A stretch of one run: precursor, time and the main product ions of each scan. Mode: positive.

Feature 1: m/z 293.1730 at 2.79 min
- major (> 50 %): 293.1771
- moderate (15–50 %): 90.9777 207.9751
- minor (≤ 15 %): 81.9451 95.0866 101.0606 110.8948 133.9758 163.0080 166.9474 221.1189 229.0773 229.9591 243.8914 252.9774 272.0970 275.1652 278.0525 282.3178 287.1872

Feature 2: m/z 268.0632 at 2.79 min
- major (> 50 %): 245.0470
- moderate (15–50 %): 216.8943 244.8899 246.0543
- minor (≤ 15 %): 81.0709 90.9488 95.0866 113.9644 133.1031 179.0178 218.8927 227.0394 234.9047 237.0583 243.0345 251.1643 252.9316

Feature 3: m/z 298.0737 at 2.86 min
- major (> 50 %): 275.0575
- moderate (15–50 %): 253.8813 257.0505 276.0610
- minor (≤ 15 %): 197.8927 201.0238 215.9037 239.0391 276.9018 277.0620 281.0481

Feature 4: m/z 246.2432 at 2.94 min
- major (> 50 %): 124.0871 246.2424
- minor (≤ 15 %): 125.0921 173.0056 187.1342 191.1085 224.9271

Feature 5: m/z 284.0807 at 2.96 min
- major (> 50 %): 192.9645 261.0456
- moderate (15–50 %): 205.0006 261.0661
- minor (≤ 15 %): 90.9488 140.0698 174.9563 176.9723 186.9924 190.9871 193.9672 194.9622 225.0237 229.0550 241.0558 243.0343 243.0699 259.0670 262.0482 267.0718 279.0537 284.0839

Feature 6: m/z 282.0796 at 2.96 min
- major (> 50 %): 259.0634 261.0408
- moderate (15–50 %): 192.9645 205.0039 208.1339 231.9036 259.8987 260.0700 261.0662
- minor (≤ 15 %): 90.9490 95.0865 113.9652 119.0504 174.9543 186.9919 187.0073 190.9707 190.9872 208.8860 223.1138 241.0556 243.0344

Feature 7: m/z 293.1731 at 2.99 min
- major (> 50 %): 293.1773
- moderate (15–50 %): 90.9780 207.9755
- minor (≤ 15 %): 101.0608 115.9655 120.0206 121.1027 123.0818 136.9932 158.9656 159.1181 175.1153 189.9641 221.1191 229.9604 231.1402 235.1144 247.0866 247.1353 275.1661 277.1484 278.0539

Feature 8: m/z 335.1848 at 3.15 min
- major (> 50 %): 335.1883
- minor (≤ 15 %): 87.0454 95.0867 149.0722 151.1131 153.1253 264.1254 277.0898 289.1474 317.1778 318.1786

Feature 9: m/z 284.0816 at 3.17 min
- major (> 50 %): 192.9643 261.0449
- moderate (15–50 %): 95.0868 174.9555 186.9924 205.0006 243.0712 261.0674 267.0726 284.0839
- minor (≤ 15 %): 107.0872 109.1021 121.1023 176.9710 187.0074 190.9866 191.9691 191.9855 193.9671 206.9990 243.0344 261.1056

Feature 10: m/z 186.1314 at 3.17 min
- major (> 50 %): 163.1147
- moderate (15–50 %): 79.0216 93.0371 95.0163 145.1042 163.9401
- minor (≤ 15 %): 75.0267 77.0059 81.0008 90.9482 105.9350 107.0526 116.9519 118.9689 119.9754 123.9454 128.9507 146.9612 164.1174 164.9831 181.1252 181.9506

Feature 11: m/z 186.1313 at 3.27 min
- major (> 50 %): 163.1147
- moderate (15–50 %): 79.0215 93.0370 95.0163 145.1042 163.9401
- minor (≤ 15 %): 75.0267 77.0059 81.0007 90.9482 105.9350 107.0526 118.9675 119.9753 121.0680 123.9455 128.9508 146.9612 164.1171 164.9831 181.1250 181.9506

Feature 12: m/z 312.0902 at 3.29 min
- major (> 50 %): 248.9003 289.0728
- moderate (15–50 %): 192.9132 215.0394 220.9084 266.9106 271.0666 290.0811
- minor (≤ 15 %): 84.9609 95.0863 111.0817 123.0814 137.0975 174.9016 195.1409 210.9236 238.9180 253.0562 277.1842 295.1928 307.0880 308.8988

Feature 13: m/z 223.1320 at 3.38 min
- major (> 50 %): 113.9639 141.9585 155.9745 159.9689 177.9563 200.9722
- moderate (15–50 %): 131.9742 149.0232 156.9837 165.0545 174.9931 223.1319
- minor (≤ 15 %): 90.9490 93.0703 95.0869 109.1026 121.1027 132.9586 137.9657 153.9589 201.9729 207.1383

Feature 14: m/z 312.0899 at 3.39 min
- major (> 50 %): 289.0726
- moderate (15–50 %): 215.0361 248.9002 266.9110 271.0643 290.0759
- minor (≤ 15 %): 84.9611 100.1130 121.0664 149.0613 192.9133 210.9249 220.9091 238.9188 253.0561 272.0677 295.1943 307.0884

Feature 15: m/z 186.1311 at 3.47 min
- major (> 50 %): 163.1147
- moderate (15–50 %): 79.0215 93.0370 95.0163 145.1041 163.9401 181.9505
- minor (≤ 15 %): 75.0266 77.0066 81.0015 83.0860 90.9491 105.9351 107.0526 109.1026 119.9753 123.9454 128.9509 135.9453 146.9611 164.1191 181.1251

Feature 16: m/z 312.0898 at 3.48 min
- major (> 50 %): 289.0729
- moderate (15–50 %): 215.0368 248.9002 271.0622 290.0767
- minor (≤ 15 %): 192.9108 220.9089 253.0560 266.9107 273.0670 277.1843 289.0433 291.0794 291.1161 295.1895 307.0831

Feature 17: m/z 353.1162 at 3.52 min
- major (> 50 %): 289.0729
- moderate (15–50 %): 140.0681 271.0624 290.0764 308.9005
- minor (≤ 15 %): 215.0368 230.1434 253.0553 267.0715 291.0795 307.0842 311.1320 312.0941

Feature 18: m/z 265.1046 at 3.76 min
- major (> 50 %): 265.1042
- minor (≤ 15 %): 81.0710 95.0864 107.0872 109.1024 123.0820 133.1027 159.1188 193.0872 219.0933 219.1392 219.1770 221.1183 221.1557 223.1330 225.0446 237.1039 243.0705 247.1372 247.1716 249.1517 249.1877

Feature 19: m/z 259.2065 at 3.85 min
- major (> 50 %): 113.0599 259.2050
- minor (≤ 15 %): 95.0868 109.1026 149.0246 237.9122 243.1622

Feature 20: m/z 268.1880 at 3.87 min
- major (> 50 %): 250.1822
- moderate (15–50 %): 251.1839
- minor (≤ 15 %): 81.0715 91.0557 95.0871 107.0862 109.1026 119.0869 121.1022 250.1540 251.2041

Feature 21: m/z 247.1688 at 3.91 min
- major (> 50 %): 124.0870
- minor (≤ 15 %): 125.0903 229.1588

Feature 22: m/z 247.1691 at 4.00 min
- major (> 50 %): 124.0870
- minor (≤ 15 %): 121.1026 125.0920 225.0460 229.1623

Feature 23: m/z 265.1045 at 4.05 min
- major (> 50 %): 265.1044
- minor (≤ 15 %): 81.0710 83.0869 95.0867 97.0660 107.0870 109.1026 115.0765 121.1025 133.1026 135.1182 193.0854 219.0919 223.0671 224.0679 225.0429 225.1511 226.0464 237.1025 247.1352 247.1735 249.1504

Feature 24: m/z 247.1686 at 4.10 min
- major (> 50 %): 124.0870
- minor (≤ 15 %): 115.0768 125.0905 225.0432

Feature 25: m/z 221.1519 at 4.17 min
- major (> 50 %): 149.0231
- moderate (15–50 %): 177.0544 221.1514
- minor (≤ 15 %): 81.0712 90.9771 95.0869 119.0493 157.9760 163.0396 178.1250

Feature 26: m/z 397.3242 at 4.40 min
- major (> 50 %): 379.3130 397.3245
- moderate (15–50 %): 380.3157
- minor (≤ 15 %): 379.2393 381.3219

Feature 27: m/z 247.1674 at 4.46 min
- major (> 50 %): 124.0870
- minor (≤ 15 %): 125.0905 247.1678

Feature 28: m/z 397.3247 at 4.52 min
- major (> 50 %): 379.3132 397.3241
- moderate (15–50 %): 380.3157
- minor (≤ 15 %): 357.2110 379.2432 381.3215

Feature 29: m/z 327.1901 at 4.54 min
- major (> 50 %): 98.9845 327.1921
- moderate (15–50 %): 174.9920
- minor (≤ 15 %): 81.0711 95.0163 109.1026 176.9915 264.8724 282.8878

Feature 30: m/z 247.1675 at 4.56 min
- major (> 50 %): 124.0870
- moderate (15–50 %): 247.1678
- minor (≤ 15 %): 125.0904

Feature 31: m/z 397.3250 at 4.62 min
- major (> 50 %): 379.3130 397.3240
- moderate (15–50 %): 380.3155
- minor (≤ 15 %): 357.2041 379.2434 381.3147

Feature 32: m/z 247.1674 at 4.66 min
- major (> 50 %): 124.0870
- moderate (15–50 %): 247.1682
- minor (≤ 15 %): 125.0903 231.1740

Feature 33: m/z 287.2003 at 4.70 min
- major (> 50 %): 81.0712 88.0762 90.9772 95.0869 106.0865 109.1027 171.0138 189.1274 231.1380 269.1938 270.2832 271.1733 271.2053
- moderate (15–50 %): 85.0662 119.0868 121.1027 124.0882 137.0978 159.1187 213.1306 243.1781 269.1583

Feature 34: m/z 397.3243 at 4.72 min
- major (> 50 %): 379.3131 397.3239
- moderate (15–50 %): 380.3156
- minor (≤ 15 %): 357.2030 379.2427 381.3139

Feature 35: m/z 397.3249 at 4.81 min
- major (> 50 %): 379.3134
- moderate (15–50 %): 380.3159 397.3238
- minor (≤ 15 %): 357.2023 381.3170

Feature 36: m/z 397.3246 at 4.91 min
- major (> 50 %): 379.3133
- moderate (15–50 %): 380.3161 397.3241
- minor (≤ 15 %): 381.3157

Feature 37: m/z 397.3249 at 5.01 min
- major (> 50 %): 379.3134
- moderate (15–50 %): 380.3161 397.3241
- minor (≤ 15 %): 381.3156

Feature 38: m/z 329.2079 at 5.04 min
- major (> 50 %): 329.2080
- moderate (15–50 %): 171.0137 239.1127 295.2262
- minor (≤ 15 %): 81.0704 83.0860 95.0172 95.0869 109.1027 121.1014 123.1184 153.0031 155.0189 172.0164 221.1022 223.1178 257.1903 277.2159 285.1841 289.1810 307.2113 313.1849

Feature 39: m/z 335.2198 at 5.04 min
- major (> 50 %): 335.2188
- minor (≤ 15 %): 81.0712 95.0860 107.0859 109.1026 119.0856 121.1015 123.1183 133.1010 135.1171 149.1325 229.1983 271.2050 273.1891 289.1828 289.2204 291.1991 301.1843 301.2214 317.2107 319.1945 319.2312

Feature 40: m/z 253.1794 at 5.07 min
- major (> 50 %): 81.0704 95.0859 109.1014 123.1169 151.1116 197.1169
- moderate (15–50 %): 83.0860 93.0712 97.1016 107.0870 111.0807 121.1013 125.0963 135.1167 141.0544 149.1325 153.0909 179.1067 219.2105 235.1116 235.2055 237.1850

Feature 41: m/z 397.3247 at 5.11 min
- major (> 50 %): 379.3132
- moderate (15–50 %): 380.3158 397.3239
- minor (≤ 15 %): 381.3152

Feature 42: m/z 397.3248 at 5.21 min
- major (> 50 %): 379.3131
- moderate (15–50 %): 380.3158 397.3239
- minor (≤ 15 %): 89.0587 296.2942 381.3139

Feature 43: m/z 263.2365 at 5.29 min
- major (> 50 %): 81.0704 95.0859 109.1014 245.2300
- moderate (15–50 %): 83.0860 93.0703 105.0701 107.0858 119.0857 121.1013 123.1169 133.1011 135.1168 137.1325 147.1167 149.1324 161.1323 163.1479 175.1479 217.1948 245.1929 246.2293

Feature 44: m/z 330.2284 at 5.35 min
- major (> 50 %): 171.0137
- moderate (15–50 %): 155.0188 239.1125 307.2113
- minor (≤ 15 %): 91.0546 149.0231 153.0031 172.0134 173.0093 221.1018 223.1178 229.1219 240.1142 285.1844 308.2130

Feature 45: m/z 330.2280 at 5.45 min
- major (> 50 %): 171.0138
- moderate (15–50 %): 155.0189 239.1126 307.2113
- minor (≤ 15 %): 153.0032 172.0135 221.1019 223.1177 240.1140 308.2133

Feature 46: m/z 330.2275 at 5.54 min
- major (> 50 %): 171.0137
- moderate (15–50 %): 155.0188 239.1125 307.2113
- minor (≤ 15 %): 153.0031 172.0135 173.0093 221.1020 223.1177 240.1138 308.2133

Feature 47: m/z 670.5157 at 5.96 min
- major (> 50 %): 89.0601 339.2274 507.4151 508.4183 670.5226
- moderate (15–50 %): 85.1026 133.0876 229.0046 340.2307 509.4166
- minor (≤ 15 %): 83.0866 85.0773 87.0452 91.0584 97.1024 99.1180 177.1146 205.1094 214.9877 341.2296 653.5187 654.5003

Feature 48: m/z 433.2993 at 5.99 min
- major (> 50 %): 229.0010
- moderate (15–50 %): 197.0113 213.0062 214.9854 230.0016 232.9960 247.0119 251.0462 267.0896 281.1053 329.1769 347.1889
- minor (≤ 15 %): 85.0773 95.0867 198.9910 248.0152 248.9945 252.0547 283.0896 285.2241 297.1056 299.0851

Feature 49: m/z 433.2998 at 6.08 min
- major (> 50 %): 229.0012
- moderate (15–50 %): 197.0115 213.0063 214.9856 230.0012 232.9961 247.0117 267.0896 281.1053 349.1986 388.3551 393.2968
- minor (≤ 15 %): 146.9801 149.0820 198.9908 215.9854 248.9946 283.0893 297.0999 299.0849 311.2944 350.2019

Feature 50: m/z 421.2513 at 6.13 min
- major (> 50 %): 357.2083
- moderate (15–50 %): 335.1664 337.1813 355.1921 358.2113 375.2255
- minor (≤ 15 %): 81.0712 83.0869 89.0610 95.0869 109.1026 189.0078 195.1254 253.1260 336.1749 338.1926 339.2049 340.2072 353.1770 356.2036 359.2117 376.2287

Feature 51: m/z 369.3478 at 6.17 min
- major (> 50 %): 85.0765 91.0578
- moderate (15–50 %): 285.0091 355.0690
- minor (≤ 15 %): 81.0711 86.0805 95.0870 97.1026 109.1026 111.0453 127.0407 129.0563 147.0669 167.0578 268.2675 268.9828 299.0665 303.0196 353.3467

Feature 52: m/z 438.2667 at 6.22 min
- major (> 50 %): 410.2708
- moderate (15–50 %): 411.2743
- minor (≤ 15 %): 89.0610 89.9648 95.0867 394.4116 408.2635 410.2209

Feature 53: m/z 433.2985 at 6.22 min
- major (> 50 %): 229.0011
- moderate (15–50 %): 197.0114 213.0060 214.9852 230.0021 232.9962 247.0115 267.0894 281.1103
- minor (≤ 15 %): 85.0773 149.0252 198.9935 214.0090 215.9881 231.0016 248.0162 248.9932 283.0883 297.1048 299.0851 329.1837 347.1914

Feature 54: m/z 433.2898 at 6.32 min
- major (> 50 %): 149.0231 229.0012
- moderate (15–50 %): 85.1016 197.0116 198.9936 213.0064 214.9853 230.0016 232.9960 247.0115 267.0898 281.1054
- minor (≤ 15 %): 95.0862 150.0275 215.9884 248.0150 248.9941 283.0895 297.1047 299.0836 329.1818 347.1932

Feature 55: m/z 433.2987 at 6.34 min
- major (> 50 %): 149.0233 229.0012 433.2975
- moderate (15–50 %): 85.1017 197.0117 213.0064 214.9855 230.0015 232.9963 247.0117 267.0900 281.1098
- minor (≤ 15 %): 198.9911 214.0096 215.9891 248.0163 248.9955 283.0889 297.1008 299.0841 329.1821 387.3650

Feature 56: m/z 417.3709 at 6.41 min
- major (> 50 %): 149.0233 417.3698
- minor (≤ 15 %): 85.1025 95.0868

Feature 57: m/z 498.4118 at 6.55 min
- major (> 50 %): 171.0137
- moderate (15–50 %): 155.0188 239.1166 475.3987
- minor (≤ 15 %): 153.0053 172.0166 173.0132 223.1178 391.3060 476.3998

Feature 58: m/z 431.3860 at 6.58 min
- major (> 50 %): 431.3855
- moderate (15–50 %): 229.0044
- minor (≤ 15 %): 85.0772 95.0866 135.1176 155.0536 171.0145 214.9876 247.0150 378.9154

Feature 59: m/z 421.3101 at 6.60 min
- major (> 50 %): 421.3095
- moderate (15–50 %): 365.2469
- minor (≤ 15 %): 309.1844 310.1882 366.2503

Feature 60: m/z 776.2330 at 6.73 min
- major (> 50 %): 91.0578 285.0095 299.0611 355.0694 359.0279
- moderate (15–50 %): 167.0552 223.0634 225.0427 300.0616 356.0703 360.0273 371.1008 429.0883
- minor (≤ 15 %): 149.0449 268.9820 281.0547 286.0095 297.0831 361.0327 372.1013 373.0882 430.0964

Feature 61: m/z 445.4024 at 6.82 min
- major (> 50 %): 445.4010
- moderate (15–50 %): 91.0580 149.0254 359.0273
- minor (≤ 15 %): 79.0626 85.0772 85.1024 88.0527 96.0772 97.0776 110.0721 167.0579 201.0279 219.8340 225.0450 251.8163 328.2514 342.9997 360.0341 440.0642

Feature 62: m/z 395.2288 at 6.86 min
- major (> 50 %): 331.1777 349.2408
- moderate (15–50 %): 116.9731 173.0129 174.9919 177.0079 189.0083 303.2343 313.1704 349.1940 350.1963
- minor (≤ 15 %): 85.0657 111.1184 116.9860 158.9966 191.0227 203.0233 214.2183 332.1846 333.1801 350.2408 379.3184

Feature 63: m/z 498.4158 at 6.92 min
- major (> 50 %): 171.0137
- moderate (15–50 %): 153.0033 155.0189 239.1126 475.3992
- minor (≤ 15 %): 172.0160 223.1215 391.3072 447.3531 476.4014

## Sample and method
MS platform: Q Exactive
Run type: blank
Study: MS Human Habitat Group 4
